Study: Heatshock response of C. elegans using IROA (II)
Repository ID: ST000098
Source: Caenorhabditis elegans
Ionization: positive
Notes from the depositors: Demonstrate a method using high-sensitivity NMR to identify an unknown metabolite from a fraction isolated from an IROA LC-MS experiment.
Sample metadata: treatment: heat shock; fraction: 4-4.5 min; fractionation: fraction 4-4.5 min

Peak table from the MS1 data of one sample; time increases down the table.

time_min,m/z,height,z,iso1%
0.03,223.988,5.3e6,-,-
0.03,144.982,4.8e6,-,-
0.03,172.977,4.5e6,-,-
0.03,146.980,2.0e6,-,-
0.03,121.966,1.0e6,-,-
0.03,114.956,7.2e5,-,-
0.03,116.947,5.4e6,-,-
0.03,180.990,4.6e6,-,-
0.03,134.958,4.5e6,-,-
0.03,187.964,4.4e6,-,-
0.03,264.873,4.4e6,-,-
0.03,140.962,4.1e6,1,19
0.03,90.948,3.8e6,-,-
0.03,100.932,3.4e6,-,-
0.03,98.512,3.1e6,-,-
0.03,160.970,3.0e6,-,-
0.03,158.972,2.9e6,-,-
0.03,140.996,2.5e6,-,-
0.03,155.974,2.5e6,-,-
0.03,117.946,2.5e6,-,-
0.03,111.968,2.3e6,-,-
0.03,145.954,2.2e6,-,-
0.03,137.954,2.0e6,-,-
0.03,154.990,2.0e6,-,-
0.03,97.969,1.9e6,-,-
0.03,135.956,1.8e6,-,-
0.03,119.943,1.7e6,-,-
0.03,246.862,1.6e6,-,-
0.03,108.958,1.6e6,-,-
0.03,72.937,1.4e6,-,-
0.03,154.964,1.3e6,-,-
0.03,117.959,1.2e6,-,-
0.03,177.980,1.2e6,-,-
0.03,142.991,1.2e6,-,-
0.03,181.988,1.1e6,-,-
0.03,89.507,1.1e6,-,-
0.03,74.953,1.1e6,-,-
0.03,162.953,1.1e6,-,-
0.03,176.984,9.6e5,-,-
0.03,173.985,9.3e5,-,-
0.03,114.964,8.9e5,-,-
0.03,183.986,8.8e5,-,-
0.03,96.960,7.7e5,-,-
0.03,129.959,6.9e5,-,-
0.03,206.995,6.5e5,-,-
0.03,84.078,6.0e5,-,-
0.03,110.020,5.2e5,-,-
0.03,135.969,4.9e5,-,-
0.03,193.930,4.8e5,-,-
0.04,314.850,6.2e5,-,-
0.04,295.883,5.9e5,-,-
0.04,304.892,5.0e5,-,-
0.04,84.073,5.0e5,-,-
0.13,298.877,8.1e5,-,-
0.18,101.096,1.2e6,-,-
0.19,143.959,1.5e6,-,-
0.19,136.076,5.1e5,-,-
0.20,168.919,8.7e5,-,-
0.20,117.110,5.7e5,-,-
0.20,141.953,5.2e5,-,-
0.23,136.076,5.6e5,-,-
0.32,136.076,5.4e5,-,-
0.32,84.073,5.1e5,-,-
0.35,136.076,5.1e5,-,-
0.36,201.112,5.7e5,-,-
0.36,136.076,5.4e5,-,-
0.38,125.961,9.5e5,-,-
0.40,135.102,1.1e6,-,-
0.40,391.284,9.5e5,-,-
0.41,136.076,5.4e5,-,-
0.42,88.076,3.8e6,-,-
0.44,156.138,8.9e5,-,-
0.44,127.075,5.8e5,-,-
0.44,136.076,5.5e5,-,-
0.48,136.076,5.2e5,-,-
0.48,236.907,5.6e5,-,-
0.48,141.954,5.2e5,-,-
0.53,136.076,5.3e5,-,-
0.56,136.076,4.9e5,-,-
0.59,136.076,5.3e5,-,-
0.60,196.003,6.7e5,-,-
0.60,107.070,5.8e5,-,-
0.61,100.041,4.8e5,-,-
0.63,100.041,5.0e5,-,-
0.65,220.039,9.7e5,-,-
0.65,90.977,6.0e5,-,-
0.66,201.008,3.6e6,-,-
0.68,163.940,1.6e6,-,-
0.68,127.075,5.7e5,-,-
0.69,84.078,5.9e5,-,-
0.69,217.109,5.1e5,-,-
0.69,208.087,1.6e6,-,-
0.69,209.090,5.5e5,-,-
0.69,214.107,4.8e5,-,-
0.70,215.110,1.1e6,-,-
0.70,210.085,6.6e5,-,-
0.70,135.159,5.9e5,-,-
0.70,130.142,7.5e5,-,-
0.71,148.172,3.5e6,-,-
0.71,150.179,3.5e6,-,-
